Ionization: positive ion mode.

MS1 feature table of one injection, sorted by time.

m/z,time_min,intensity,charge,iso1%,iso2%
153.039,1.60,1.1e1,-,-,-
201.961,1.61,1.6e1,-,-,-
166.080,1.61,1.2e1,-,-,-
348.076,1.62,2.9e1,-,-,-
143.956,1.62,1.3e1,-,-,-
130.049,1.63,4.2e1,-,-,-
114.972,1.63,1.3e1,-,-,-
275.990,1.64,1.3e1,-,-,-
130.968,1.67,2.6e1,-,-,-
127.037,1.71,1.6e1,-,-,-
111.027,1.72,1.4e1,-,-,-
143.958,1.73,1.5e1,-,-,-
117.938,1.74,1.1e1,-,-,-
186.963,1.78,1.4e1,-,-,-
182.082,1.79,2.9e1,-,-,-
307.590,1.79,1.4e1,-,-,-
127.040,1.80,1.4e1,-,-,-
121.064,1.81,3.4e1,-,-,-
484.113,1.81,2.1e1,-,-,-
147.047,1.81,1.8e1,-,-,-
613.160,1.82,3.9e1,-,-,-
385.086,1.82,3.4e1,-,-,-
696.090,1.82,3.2e1,-,-,-
337.088,1.82,1.3e1,-,-,-
229.155,1.84,4.6e1,-,-,-
128.952,1.84,3.6e1,-,-,-
343.997,1.86,1.6e1,1,31,-
145.933,1.86,1.2e1,-,-,-
111.025,1.87,1.3e1,-,-,-
205.033,1.88,2.3e1,-,-,-
616.151,1.89,1.7e1,-,-,-
269.565,1.89,1.4e1,-,-,-
269.164,1.89,5.1e1,-,-,-
538.120,1.89,4.6e1,-,-,-
217.954,1.89,3.1e1,-,-,-
137.076,1.89,3.0e1,-,-,-
245.063,1.89,2.3e1,-,-,-
298.567,1.90,3.8e1,-,-,-
290.984,1.90,3.1e1,-,-,-
219.136,1.90,3.0e1,-,-,-
275.566,1.90,2.6e1,-,-,-
328.155,1.90,1.9e1,-,-,-
381.082,1.90,1.6e1,-,-,-
230.978,1.90,1.3e1,-,-,-
242.561,1.90,1.2e1,-,-,-
241.155,1.91,4.2e1,-,-,-
259.042,1.92,3.2e1,-,-,-
213.979,1.92,2.4e1,-,-,-
143.959,1.92,1.1e1,-,-,-
170.047,1.94,3.7e1,-,-,-
169.014,1.94,3.8e1,-,-,-
142.050,1.94,1.7e1,-,-,-
159.030,1.94,1.3e1,-,-,-
114.971,1.96,1.4e1,-,-,-
133.108,1.97,5.1e1,-,-,-
186.953,1.97,1.4e1,-,-,-
121.065,1.99,2.1e1,-,-,-
916.313,2.00,1.8e1,-,-,-
219.132,2.00,3.4e1,-,-,-
111.025,2.00,1.4e1,-,-,-
186.958,2.01,1.6e1,-,-,-
702.116,2.01,1.5e1,-,-,-
128.954,2.02,3.9e1,-,-,-
116.071,2.04,3.0e1,-,-,-
186.964,2.06,1.3e1,-,-,-
241.156,2.09,1.9e1,-,-,-
113.965,2.11,4.2e1,-,-,-
145.931,2.11,1.5e1,-,-,-
261.145,2.12,3.5e1,-,-,-
246.145,2.13,2.0e1,-,-,-
113.963,2.16,4.9e1,-,-,-
384.022,2.18,1.2e1,-,-,-
113.966,2.22,4.3e1,-,-,-
186.957,2.22,2.7e1,-,-,-
221.092,2.22,1.5e1,-,-,-
112.960,2.24,1.4e1,-,-,-
113.963,2.28,4.4e1,-,-,-
111.023,2.28,1.7e1,-,-,-
128.953,2.31,4.3e1,-,-,-
538.135,2.32,5.4e1,-,-,-
540.114,2.33,1.2e1,-,-,-
141.960,2.34,4.5e1,-,-,-
388.212,2.34,2.0e1,-,-,-
346.191,2.34,1.1e1,-,-,-
331.204,2.34,1.0e1,-,-,-
314.181,2.38,1.2e1,-,-,-
139.030,2.39,1.3e1,-,-,-
217.157,2.41,4.7e1,-,-,-
158.005,2.41,1.4e1,-,-,-
115.965,2.42,1.4e1,-,-,-
186.957,2.43,2.4e1,-,-,-
179.049,2.44,2.5e1,-,-,-
114.971,2.44,1.4e1,-,-,-
169.051,2.47,3.2e1,-,-,-
389.201,2.47,1.1e1,-,-,-
186.961,2.49,2.7e1,-,-,-
141.960,2.50,4.3e1,-,-,-
116.069,2.52,1.9e1,-,-,-
215.138,2.52,1.3e1,-,-,-
219.966,2.53,2.4e1,-,-,-
